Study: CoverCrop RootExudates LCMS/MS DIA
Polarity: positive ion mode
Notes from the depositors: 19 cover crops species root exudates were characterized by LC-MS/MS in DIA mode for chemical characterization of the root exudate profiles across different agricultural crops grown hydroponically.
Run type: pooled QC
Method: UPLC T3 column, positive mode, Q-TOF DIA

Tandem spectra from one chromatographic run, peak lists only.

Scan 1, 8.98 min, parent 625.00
337.1774[999]
439.2298[473]
332.3310[388]
338.1811[205]
284.3316[196]
240.2691[146]
91.0548[122]
84.9597[108]
440.2331[107]
319.2252[102]
279.0934[98]
333.3344[89]
201.0459[85]
285.1851[75]
327.1574[60]
189.0912[53]
289.1548[51]
339.1883[45]

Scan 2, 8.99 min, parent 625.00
337.1775[999]
439.2303[701]
332.3312[401]
284.3317[363]
338.1814[199]
84.9599[169]
319.2249[157]
440.2334[149]
240.2686[148]
279.0940[131]
91.0544[129]
327.1570[117]
201.0468[107]
333.3346[87]
343.2257[81]
289.1553[80]
98.9623[72]
285.1849[67]

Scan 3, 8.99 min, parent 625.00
439.2301[999]
337.1776[977]
284.3314[612]
332.3311[389]
84.9599[266]
319.2245[257]
327.1565[225]
279.0941[213]
343.2246[204]
201.0473[202]
440.2333[197]
338.1816[184]
91.0541[149]
240.2688[141]
321.2405[121]
285.3355[120]
100.0762[105]
289.1542[100]

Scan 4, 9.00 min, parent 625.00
439.2301[999]
284.3311[611]
337.1771[595]
343.2243[319]
319.2241[309]
84.9599[300]
327.1566[295]
332.3310[274]
279.0931[252]
201.0466[247]
440.2329[202]
91.0548[127]
98.9614[122]
100.0762[122]
321.2392[119]
338.1814[119]
285.3352[117]
240.2685[106]

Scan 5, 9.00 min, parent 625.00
439.2300[999]
284.3307[580]
343.2242[413]
327.1569[412]
84.9601[385]
337.1779[357]
319.2244[330]
279.0941[310]
201.0462[269]
332.3311[196]
440.2338[186]
98.9612[144]
285.3345[129]
100.0759[121]
321.2388[119]
301.0753[111]
91.0532[99]
597.2870[98]

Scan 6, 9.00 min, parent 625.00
439.2306[999]
327.1566[582]
284.3316[523]
343.2247[447]
84.9601[411]
319.2242[404]
279.0940[313]
201.0469[279]
440.2338[212]
337.1768[182]
100.0757[159]
98.9615[154]
332.3311[140]
294.1869[136]
289.1559[136]
321.2385[135]
91.0537[116]
301.0754[115]

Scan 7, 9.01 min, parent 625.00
439.2297[999]
327.1574[967]
319.2249[474]
84.9598[473]
284.3315[438]
343.2251[398]
279.0938[383]
201.0466[350]
98.9847[290]
289.1547[276]
440.2343[226]
294.1845[218]
328.1608[191]
98.9628[187]
321.2410[175]
91.0549[169]
100.0764[163]
143.0858[156]

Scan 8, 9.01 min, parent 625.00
327.1571[999]
439.2303[742]
98.9843[604]
289.1548[531]
84.9603[376]
319.2246[359]
279.0940[304]
201.0464[277]
284.3321[276]
343.2248[245]
294.1850[244]
328.1605[181]
100.0765[162]
440.2341[153]
143.0852[153]
128.0626[139]
98.9618[137]
157.1012[131]

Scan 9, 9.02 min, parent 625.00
98.9845[999]
327.1571[944]
289.1543[886]
439.2298[598]
84.9598[293]
319.2247[293]
279.0940[232]
201.0471[213]
294.1851[209]
80.9736[202]
284.3318[195]
328.1606[165]
128.0624[137]
343.2256[137]
440.2325[136]
290.1582[120]
143.0849[113]
157.1018[112]

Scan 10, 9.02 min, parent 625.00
98.9843[999]
289.1544[922]
327.1571[574]
439.2305[298]
80.9739[193]
84.9597[160]
319.2243[149]
290.1579[122]
279.0936[121]
294.1864[118]
201.0462[114]
328.1604[97]
296.2954[75]
128.0624[65]
284.3317[64]
143.0856[63]
440.2345[60]
100.0762[60]

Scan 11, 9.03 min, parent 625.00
289.1543[999]
98.9845[974]
327.1566[340]
80.9739[208]
439.2302[192]
290.1575[129]
84.9600[97]
279.0941[97]
319.2245[93]
201.0465[79]
294.1848[68]
296.2946[64]
328.1606[56]
301.0769[51]
249.0573[45]
136.9316[44]
233.0917[43]
128.0620[42]

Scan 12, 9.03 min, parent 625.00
289.1543[999]
98.9844[918]
327.1573[210]
80.9738[190]
439.2295[128]
290.1579[124]
84.9600[68]
319.2247[64]
296.2949[62]
279.0928[57]
201.0465[56]
233.0920[42]
136.9310[42]
249.0569[41]
294.1852[38]
155.0478[35]
192.9941[33]
328.1603[32]

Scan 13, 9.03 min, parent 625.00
289.1546[999]
98.9844[853]
80.9739[177]
327.1573[124]
290.1579[124]
439.2303[96]
296.2952[67]
84.9602[55]
319.2244[51]
279.0933[45]
233.0915[43]
249.0562[38]
136.9320[37]
201.0464[36]
192.9938[31]
289.3268[30]

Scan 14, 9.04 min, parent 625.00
289.1542[999]
98.9844[873]
80.9739[183]
290.1574[119]
439.2306[91]
327.1568[83]
296.2951[82]
84.9604[56]
279.0938[47]
319.2247[45]
201.0469[42]
233.0916[41]
136.9314[41]
249.0565[39]
192.9941[31]
273.1802[30]
289.3266[30]

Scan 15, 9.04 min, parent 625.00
289.1541[999]
98.9844[900]
80.9739[176]
290.1578[123]
296.2950[113]
439.2301[92]
279.0930[64]
84.9599[62]
327.1560[58]
319.2240[52]
201.0467[50]
233.0918[42]
249.0569[40]
136.9306[36]
301.0753[33]
192.9943[31]
155.0464[30]

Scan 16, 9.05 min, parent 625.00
289.1541[999]
98.9843[937]
80.9739[179]
296.2947[173]
290.1573[124]
439.2298[101]
84.9596[78]
279.0932[74]
319.2239[66]
201.0464[65]
327.1569[47]
249.0569[42]
233.0912[39]
136.9310[39]
301.0751[38]
297.2988[35]
501.3326[31]

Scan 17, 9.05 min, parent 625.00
289.1542[999]
98.9844[952]
296.2950[262]
80.9736[179]
439.2292[141]
290.1579[116]
84.9600[116]
279.0939[102]
319.2243[96]
201.0473[86]
301.0770[56]
343.2237[53]
297.2982[49]
501.3330[48]
233.0920[42]
136.9309[42]
321.2398[40]
327.1570[40]

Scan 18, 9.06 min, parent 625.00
98.9844[999]
289.1540[958]
296.2948[367]
439.2294[208]
84.9599[192]
80.9737[187]
279.0933[183]
319.2242[165]
201.0462[150]
343.2241[138]
290.1578[116]
301.0747[84]
100.0756[72]
501.3314[71]
98.9604[69]
321.2389[67]
297.2978[63]
563.3765[59]

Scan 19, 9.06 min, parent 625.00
98.9843[999]
289.1547[988]
296.2953[448]
439.2299[325]
84.9598[295]
279.0940[290]
319.2252[261]
343.2241[252]
201.0468[245]
80.9742[214]
100.0763[134]
301.0753[117]
290.1579[113]
321.2396[99]
297.2987[97]
501.3328[93]
533.2061[84]
98.9610[84]

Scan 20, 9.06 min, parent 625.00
98.9841[999]
289.1543[857]
439.2305[520]
343.2242[472]
84.9599[468]
296.2947[448]
279.0934[430]
319.2241[392]
201.0467[365]
301.0759[188]
533.2061[180]
80.9741[179]
321.2400[174]
100.0757[171]
98.9614[160]
124.0872[105]
290.1577[104]
563.3758[95]

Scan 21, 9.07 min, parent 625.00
98.9840[999]
289.1545[867]
439.2298[737]
84.9599[651]
343.2233[643]
279.0937[549]
319.2247[541]
201.0460[487]
296.2946[383]
533.2071[364]
100.0760[278]
301.0752[226]
98.9609[220]
321.2387[203]
80.9741[184]
440.2338[160]
124.0871[142]
437.2138[133]

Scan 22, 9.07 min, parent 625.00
98.9840[999]
289.1542[898]
439.2297[864]
84.9598[814]
343.2241[757]
279.0931[716]
319.2249[711]
201.0470[684]
533.2059[499]
301.0756[298]
321.2394[291]
98.9609[286]
100.0758[272]
296.2946[253]
440.2320[195]
80.9753[185]
333.2028[173]
437.2150[171]

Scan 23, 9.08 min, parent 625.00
98.9843[999]
84.9599[982]
439.2296[956]
319.2241[865]
289.1545[823]
279.0943[805]
201.0459[756]
343.2241[740]
533.2065[547]
321.2390[394]
98.9620[393]
100.0763[378]
301.0757[327]
367.1535[297]
124.0875[269]
605.3871[250]
333.2050[230]
440.2329[210]

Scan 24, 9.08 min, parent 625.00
84.9598[999]
98.9845[890]
319.2236[833]
439.2300[806]
279.0934[805]
289.1544[726]
201.0464[723]
343.2246[568]
533.2048[419]
100.0760[412]
98.9616[407]
367.1521[362]
301.0750[319]
321.2391[294]
523.2504[279]
605.3868[234]
607.3991[214]
333.2027[208]

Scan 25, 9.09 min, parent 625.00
84.9600[999]
201.0462[794]
279.0934[775]
319.2239[774]
289.1537[690]
98.9841[689]
439.2299[671]
367.1527[463]
100.0760[388]
523.2511[382]
98.9616[358]
301.0747[326]
321.2394[319]
343.2235[280]
533.2079[268]
605.3871[259]
607.4017[243]
124.0871[223]

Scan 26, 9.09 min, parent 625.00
84.9599[999]
279.0941[878]
201.0464[814]
98.9844[808]
319.2251[783]
439.2309[759]
289.1545[643]
367.1530[620]
523.2517[529]
98.9619[478]
100.0760[379]
605.3873[349]
321.2387[344]
301.0764[336]
361.1362[289]
124.0875[238]
607.4002[222]
333.2026[201]

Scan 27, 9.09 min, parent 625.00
84.9600[999]
279.0934[800]
319.2243[772]
439.2303[703]
201.0459[673]
367.1528[665]
98.9849[659]
523.2502[599]
289.1547[569]
100.0758[435]
98.9613[393]
321.2402[379]
361.1355[306]
301.0761[303]
605.3865[290]
401.1960[230]
124.0865[230]
309.2813[227]

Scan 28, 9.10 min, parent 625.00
84.9598[999]
279.0936[887]
439.2306[881]
319.2240[738]
367.1529[667]
201.0459[633]
523.2505[580]
98.9844[579]
289.1542[524]
301.0765[402]
100.0760[392]
98.9616[368]
321.2398[347]
605.3857[321]
327.1558[282]
361.1344[274]
235.1685[250]
337.1784[224]

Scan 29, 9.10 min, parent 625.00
439.2304[999]
84.9599[945]
279.0931[841]
201.0468[753]
367.1528[728]
319.2244[703]
523.2510[697]
98.9849[527]
289.1545[501]
605.3863[392]
327.1557[386]
98.9618[376]
100.0758[354]
321.2392[309]
301.0754[302]
235.1692[285]
361.1346[284]
337.1772[245]

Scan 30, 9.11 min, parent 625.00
439.2312[999]
84.9598[849]
523.2509[767]
279.0935[708]
201.0471[633]
319.2245[630]
367.1529[585]
98.9846[471]
289.1553[427]
327.1570[377]
98.9623[371]
605.3886[333]
100.0761[330]
301.0759[294]
321.2401[285]
337.1791[250]
361.1363[250]
157.1016[220]

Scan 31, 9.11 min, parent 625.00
439.2298[999]
84.9599[831]
523.2509[774]
279.0941[695]
319.2252[608]
201.0462[570]
367.1531[498]
98.9842[451]
327.1567[411]
289.1547[382]
98.9614[335]
100.0762[312]
301.0761[285]
605.3868[260]
321.2395[253]
440.2343[238]
337.1763[223]
124.0874[209]

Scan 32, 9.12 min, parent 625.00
439.2317[999]
523.2508[800]
84.9600[782]
279.0937[628]
201.0474[619]
319.2247[560]
327.1572[425]
98.9840[396]
367.1539[382]
289.1545[380]
605.3862[350]
100.0758[336]
98.9617[299]
301.0760[281]
321.2403[262]
524.2557[216]
337.1779[211]
124.0872[205]

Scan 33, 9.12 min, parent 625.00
439.2306[999]
84.9601[895]
523.2505[802]
319.2256[657]
279.0932[611]
201.0464[573]
98.9846[441]
289.1554[339]
327.1570[336]
605.3845[331]
98.9619[318]
100.0765[316]
367.1528[303]
321.2404[290]
301.0762[270]
337.1774[247]
440.2358[200]
124.0870[196]

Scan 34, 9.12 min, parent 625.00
439.2303[999]
84.9599[820]
279.0928[759]
201.0468[730]
319.2244[609]
523.2506[604]
98.9843[413]
289.1536[365]
605.3867[354]
98.9612[340]
321.2395[337]
301.0758[330]
327.1566[307]
100.0759[306]
367.1535[281]
440.2329[204]
415.2094[196]
124.0866[194]

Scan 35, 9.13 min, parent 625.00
439.2304[999]
84.9597[932]
279.0935[743]
319.2249[710]
201.0464[676]
523.2505[515]
98.9841[423]
98.9614[365]
100.0757[358]
321.2386[358]
415.2083[354]
289.1537[342]
605.3864[339]
301.0750[283]
327.1564[240]
124.0866[216]
337.1768[213]
367.1511[202]

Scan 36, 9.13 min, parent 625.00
439.2299[999]
84.9599[863]
279.0928[803]
319.2245[779]
201.0463[726]
415.2088[575]
100.0759[401]
98.9842[388]
321.2401[388]
523.2505[378]
605.3887[338]
98.9607[320]
289.1537[315]
301.0750[292]
211.1116[236]
440.2328[230]
413.1950[215]
124.0866[202]

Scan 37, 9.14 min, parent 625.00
439.2300[999]
84.9597[852]
279.0937[680]
415.2082[678]
319.2245[674]
201.0461[605]
211.1117[372]
98.9614[365]
523.2525[349]
321.2394[343]
100.0759[338]
413.1937[335]
98.9843[323]
289.1544[301]
605.3869[267]
301.0759[267]
440.2336[205]
124.0875[185]

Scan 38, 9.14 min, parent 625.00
439.2309[999]
84.9600[859]
415.2082[834]
279.0933[744]
201.0464[677]
319.2247[656]
211.1125[570]
321.2393[349]
413.1927[338]
98.9612[334]
100.0754[314]
98.9845[314]
301.0756[311]
289.1544[286]
523.2505[270]
605.3867[230]
124.0871[206]
416.2133[197]

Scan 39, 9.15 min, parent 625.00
439.2300[999]
84.9599[906]
415.2085[768]
211.1120[742]
279.0932[709]
319.2234[705]
201.0468[631]
321.2396[371]
98.9614[371]
523.2519[368]
100.0761[342]
98.9846[326]
413.1926[320]
301.0755[304]
289.1551[283]
440.2330[218]
124.0875[203]
333.2027[187]

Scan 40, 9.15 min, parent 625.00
439.2308[999]
84.9598[778]
211.1115[732]
319.2234[680]
279.0932[616]
201.0466[602]
415.2082[600]
523.2515[423]
98.9613[339]
100.0758[310]
321.2380[304]
98.9841[299]
413.1945[281]
289.1539[280]
301.0748[269]
440.2329[214]
605.3875[182]
124.0864[177]

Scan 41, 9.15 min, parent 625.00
439.2302[999]
84.9600[850]
211.1118[738]
279.0934[690]
201.0465[671]
319.2243[653]
415.2083[479]
523.2521[443]
321.2393[398]
100.0760[366]
98.9845[341]
98.9616[333]
289.1542[267]
301.0756[262]
401.1937[226]
413.1942[209]
440.2324[202]
124.0873[188]

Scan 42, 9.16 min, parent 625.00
439.2300[999]
84.9599[879]
279.0938[870]
319.2242[711]
201.0461[675]
211.1118[630]
523.2509[497]
98.9619[387]
301.0769[375]
100.0758[353]
321.2408[350]
415.2086[339]
401.1949[272]
289.1539[270]
98.9838[246]
525.2671[220]
440.2348[214]
357.1482[214]

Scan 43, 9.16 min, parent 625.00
439.2302[999]
84.9598[907]
279.0933[822]
201.0468[764]
319.2234[666]
211.1117[501]
523.2507[424]
321.2396[409]
98.9614[386]
100.0759[351]
98.9839[337]
301.0761[323]
401.1938[295]
289.1540[279]
525.2683[267]
357.1478[246]
124.0865[211]
299.1620[211]

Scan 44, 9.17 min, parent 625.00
84.9598[999]
439.2297[906]
319.2246[814]
279.0934[810]
201.0461[766]
100.0756[431]
321.2386[417]
211.1119[398]
98.9618[373]
523.2513[358]
98.9849[322]
525.2652[293]
401.1926[262]
299.1613[258]
289.1527[251]
301.0750[250]
124.0863[235]
357.1470[200]

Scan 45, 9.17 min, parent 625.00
84.9599[999]
439.2297[832]
279.0930[801]
319.2242[769]
201.0466[760]
321.2389[467]
98.9617[439]
301.0760[377]
100.0753[361]
299.1616[291]
289.1544[290]
525.2652[279]
98.9847[277]
523.2509[258]
210.0862[250]
124.0861[239]
357.1476[229]
401.1903[227]

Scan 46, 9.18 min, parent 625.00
84.9602[999]
319.2239[806]
279.0930[721]
439.2307[714]
201.0464[636]
321.2400[515]
98.9620[419]
100.0761[385]
525.2679[375]
98.9842[326]
301.0760[325]
124.0872[249]
289.1550[231]
415.2091[231]
299.1616[218]
357.1487[216]
337.1793[197]
210.0862[197]

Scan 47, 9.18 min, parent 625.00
84.9597[999]
279.0934[806]
319.2240[802]
201.0473[758]
439.2304[669]
321.2393[477]
98.9625[461]
100.0759[432]
525.2670[401]
301.0746[317]
415.2085[302]
98.9844[279]
289.1552[270]
124.0871[243]
210.0860[217]
229.1416[213]
357.1476[205]
299.1616[200]

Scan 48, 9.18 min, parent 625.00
84.9596[999]
279.0932[889]
319.2241[843]
201.0465[781]
439.2304[559]
321.2402[521]
525.2675[448]
98.9617[432]
100.0755[431]
301.0746[325]
415.2091[281]
459.3552[269]
98.9842[261]
210.0852[233]
289.1525[230]
124.0869[207]
357.1470[202]
337.1776[197]

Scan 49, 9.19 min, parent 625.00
84.9599[999]
201.0461[792]
319.2240[786]
279.0933[759]
321.2393[474]
459.3561[454]
525.2650[418]
100.0761[407]
98.9613[402]
439.2297[401]
98.9847[339]
301.0759[311]
289.1534[270]
210.0866[237]
124.0876[226]
357.1486[213]
95.0851[198]
415.2071[192]

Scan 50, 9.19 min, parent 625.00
84.9600[999]
319.2241[849]
279.0932[799]
201.0468[765]
459.3556[680]
321.2388[502]
98.9623[435]
439.2302[415]
525.2666[411]
100.0756[406]
301.0760[308]
98.9842[269]
210.0857[260]
309.2789[258]
460.3591[235]
124.0869[225]
289.1532[213]
100.9579[208]

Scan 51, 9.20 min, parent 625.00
84.9598[999]
459.3553[970]
319.2242[887]
279.0929[842]
201.0470[786]
321.2393[530]
439.2321[506]
98.9621[481]
525.2672[400]
100.0761[368]
301.0757[348]
210.0866[292]
98.9853[288]
309.2790[271]
124.0873[260]
289.1536[225]
460.3594[221]
529.2399[219]

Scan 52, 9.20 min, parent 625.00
84.9598[999]
459.3554[914]
319.2248[837]
279.0930[827]
201.0466[801]
439.2315[587]
321.2389[478]
98.9616[409]
525.2655[387]
100.0754[370]
301.0750[321]
98.9850[269]
309.2787[256]
229.1417[237]
124.0868[229]
460.3576[228]
529.2406[224]
289.1532[212]

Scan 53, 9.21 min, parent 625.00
84.9597[999]
279.0924[858]
319.2242[857]
201.0461[791]
459.3542[782]
439.2308[714]
321.2392[478]
100.0758[441]
98.9616[440]
525.2656[396]
301.0762[353]
98.9849[296]
523.2510[262]
124.0875[244]
210.0859[223]
337.1766[218]
289.1538[218]
100.9574[207]

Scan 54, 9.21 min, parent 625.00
84.9598[999]
319.2237[899]
279.0927[856]
439.2299[853]
201.0464[813]
459.3547[636]
321.2399[572]
98.9614[466]
100.0760[460]
301.0747[356]
525.2654[355]
98.9850[293]
124.0877[282]
523.2512[249]
365.1361[238]
529.2404[236]
210.0864[236]
229.1399[226]

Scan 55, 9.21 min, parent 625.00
84.9596[999]
439.2300[927]
279.0932[885]
319.2234[808]
201.0465[765]
321.2405[583]
98.9616[424]
100.0755[416]
301.0761[408]
459.3557[381]
525.2660[296]
124.0865[267]
611.3015[266]
529.2408[261]
98.9841[259]
523.2498[258]
365.1348[241]
210.0862[230]

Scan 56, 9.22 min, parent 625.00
84.9597[999]
439.2296[994]
319.2240[909]
279.0930[882]
201.0463[803]
321.2394[519]
98.9619[458]
100.0760[420]
525.2665[396]
301.0743[387]
523.2518[297]
124.0872[270]
98.9843[266]
365.1357[265]
337.1772[245]
289.1528[239]
459.3535[235]
611.3040[230]

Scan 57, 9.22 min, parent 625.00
84.9599[999]
319.2236[823]
439.2298[806]
279.0928[756]
201.0464[697]
321.2403[441]
98.9617[431]
100.0756[378]
525.2673[353]
301.0764[302]
98.9843[253]
611.3066[252]
289.1543[246]
523.2516[241]
124.0872[236]
210.0862[222]
529.2407[218]
365.1349[214]

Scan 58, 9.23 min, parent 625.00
84.9601[999]
319.2243[859]
279.0935[837]
439.2296[609]
201.0457[584]
321.2381[397]
98.9616[379]
100.0759[353]
301.0749[340]
525.2662[333]
523.2511[289]
611.3021[233]
337.1774[219]
124.0863[213]
365.1386[212]
413.1945[210]
98.9839[204]
289.1561[198]

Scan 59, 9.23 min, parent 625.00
84.9602[999]
319.2241[950]
279.0933[883]
201.0466[857]
439.2300[493]
523.2522[479]
98.9618[409]
100.0762[396]
321.2387[382]
525.2675[379]
301.0751[360]
413.1937[323]
98.9842[257]
611.3039[224]
529.2412[215]
124.0875[213]
289.1535[209]
229.1414[208]

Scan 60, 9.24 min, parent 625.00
84.9599[999]
319.2240[815]
279.0933[797]
201.0468[760]
523.2524[524]
100.0760[447]
98.9617[393]
413.1920[364]
301.0753[355]
321.2392[344]
525.2661[330]
439.2310[298]
98.9845[257]
124.0865[237]
611.3022[217]
337.2346[193]
229.1396[192]
337.1768[176]

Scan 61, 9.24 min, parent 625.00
84.9599[999]
319.2238[958]
279.0936[939]
201.0463[827]
523.2516[697]
413.1927[472]
98.9614[459]
100.0758[421]
301.0776[392]
525.2671[383]
321.2389[350]
439.2301[329]
611.3049[267]
297.2787[250]
98.9845[240]
337.1758[233]
124.0869[230]
289.1531[227]

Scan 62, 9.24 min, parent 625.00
84.9598[999]
279.0933[901]
319.2237[888]
523.2513[761]
201.0461[726]
413.1930[533]
98.9613[449]
100.0759[405]
321.2379[358]
301.0755[356]
297.2774[318]
415.2052[314]
611.3054[275]
525.2658[249]
124.0875[247]
439.2299[244]
98.9839[236]
524.2537[208]

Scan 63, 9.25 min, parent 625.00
84.9598[999]
319.2245[960]
279.0942[912]
201.0469[817]
523.2518[743]
413.1941[557]
415.2078[535]
98.9615[449]
100.0758[389]
297.2796[379]
321.2398[371]
301.0753[361]
124.0870[298]
439.2301[277]
525.2650[253]
289.1544[245]
229.1402[218]
100.9579[215]

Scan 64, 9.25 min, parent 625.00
84.9600[999]
319.2243[865]
279.0937[841]
415.2086[750]
201.0466[723]
523.2505[673]
98.9620[448]
100.0764[413]
413.1935[404]
301.0757[363]
321.2391[316]
297.2784[283]
439.2299[262]
289.1537[217]
124.0866[209]
525.2657[201]
98.9843[199]
337.1763[190]

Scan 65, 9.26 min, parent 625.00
415.2086[999]
84.9600[835]
319.2239[779]
279.0938[752]
201.0460[588]
523.2500[530]
98.9618[372]
100.0761[365]
439.2312[338]
413.1934[317]
321.2392[287]
301.0753[281]
416.2124[232]
297.2792[206]
98.9840[205]
124.0865[189]
100.9573[181]
289.1520[171]

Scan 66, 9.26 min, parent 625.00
415.2088[999]
84.9598[558]
279.0937[514]
319.2243[498]
201.0469[420]
523.2511[369]
100.0763[258]
439.2303[250]
98.9614[244]
321.2399[220]
413.1935[212]
416.2113[202]
301.0757[201]
124.0874[151]
269.2073[127]
229.1423[125]
98.9841[119]
289.1547[114]

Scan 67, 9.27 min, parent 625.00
415.2084[999]
84.9599[522]
279.0939[463]
319.2245[450]
201.0465[405]
523.2522[271]
98.9617[264]
416.2128[243]
100.0761[239]
439.2286[200]
301.0761[197]
321.2404[179]
413.1927[155]
124.0878[131]
525.2664[111]
98.9847[104]
333.2036[104]
229.1402[104]

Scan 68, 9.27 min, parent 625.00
415.2084[999]
84.9600[482]
279.0940[442]
319.2249[394]
201.0464[377]
523.2513[260]
98.9620[225]
100.0755[218]
416.2120[209]
321.2396[185]
439.2314[172]
301.0765[167]
413.1927[146]
158.1544[144]
124.0870[136]
335.2190[115]
229.1411[109]
100.9583[102]

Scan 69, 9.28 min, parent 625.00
415.2090[999]
279.0938[730]
201.0464[622]
84.9601[566]
319.2245[406]
158.1537[308]
523.2501[296]
301.0747[268]
98.9618[252]
416.2127[220]
100.0761[216]
321.2394[173]
229.1423[146]
413.1933[133]
124.0863[119]
439.2332[117]
280.0969[116]
337.2352[103]

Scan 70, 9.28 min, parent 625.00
415.2093[999]
84.9598[603]
319.2253[547]
279.0935[464]
523.2514[448]
201.0463[420]
158.1545[389]
98.9615[316]
358.3677[303]
100.0765[261]
301.0760[232]
321.2401[228]
416.2122[221]
357.1482[173]
124.0868[165]
313.2347[150]
240.2328[145]
100.9578[138]

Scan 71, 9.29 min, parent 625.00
415.2089[999]
358.3684[885]
84.9604[787]
319.2248[604]
201.0466[602]
523.2522[598]
279.0938[597]
158.1544[510]
98.9618[380]
357.1485[342]
100.0761[335]
313.2351[314]
321.2409[300]
416.2121[261]
301.0753[258]
124.0865[181]
359.3710[181]
240.2325[169]

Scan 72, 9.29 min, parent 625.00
358.3675[999]
415.2091[569]
84.9598[507]
279.0934[503]
201.0466[398]
523.2508[387]
319.2240[382]
357.1472[315]
313.2352[300]
158.1543[267]
98.9616[227]
359.3716[221]
100.0759[220]
301.0764[195]
321.2390[159]
124.0870[136]
416.2138[128]
351.1288[120]

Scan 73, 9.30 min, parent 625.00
358.3677[999]
84.9599[368]
415.2095[366]
279.0941[353]
357.1476[344]
319.2249[312]
201.0466[300]
523.2516[290]
313.2350[260]
359.3712[228]
98.9619[165]
100.0761[163]
158.1541[145]
301.0751[135]
351.1296[130]
321.2385[105]
124.0874[100]
309.3269[86]

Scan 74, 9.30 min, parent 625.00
358.3678[999]
357.1465[442]
84.9601[354]
279.0942[317]
319.2251[278]
201.0465[266]
313.2348[251]
415.2076[250]
523.2514[242]
359.3720[232]
351.1306[172]
98.9623[162]
100.0761[144]
301.0754[130]
321.2399[128]
392.1575[91]
124.0870[77]
158.1551[75]
